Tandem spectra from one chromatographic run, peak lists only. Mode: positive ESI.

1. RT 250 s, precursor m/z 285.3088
211.086:253 212.041:675 213.023:272 222.110:33 239.817:195 240.110:84 248.178:152 257.057:636 266.116:188 267.054:682 267.280:301 268.069:999 269.085:197

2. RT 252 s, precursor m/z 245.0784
208.054:102 212.992:69 227.038:999

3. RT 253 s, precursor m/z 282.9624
203.926:51 218.086:453 220.055:503 223.085:121 223.954:308 232.086:566 264.143:999 264.963:543 265.198:106 265.900:212 266.112:44

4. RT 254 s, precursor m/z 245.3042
227.023:999

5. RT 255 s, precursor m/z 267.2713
203.039:999 223.992:65 257.273:109

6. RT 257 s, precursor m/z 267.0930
202.970:999 206.211:64 223.054:82 243.055:53 248.207:314 248.960:49 249.989:29 253.929:85

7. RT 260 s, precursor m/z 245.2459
216.930:637 226.362:97 227.180:999

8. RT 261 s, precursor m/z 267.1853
202.985:999 203.132:126 248.003:188 248.961:86 260.992:21

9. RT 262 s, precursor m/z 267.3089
202.963:999 204.053:107 220.898:64

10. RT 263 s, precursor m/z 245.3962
227.054:999

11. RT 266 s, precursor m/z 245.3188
221.835:143 225.960:999 226.988:75

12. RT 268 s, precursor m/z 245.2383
227.046:999 228.045:544

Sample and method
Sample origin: Salinispora
Mass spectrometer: amaZon X
Study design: Crude extracts of Salinispora isolates recovered from Brazil were profiled by LC-MS/MS to explore their secondary metabolites. The runs are one extract per isolate, with no treatment comparison.
Preparation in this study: Crude extracts of Salinispora cultures analysed by LC-MS/MS in positive mode on an amaZon X ion-trap instrument.
Method: positive mode, amaZon X ion trap
Material: crude extract of culture
Project: Salinispora species from Brazil
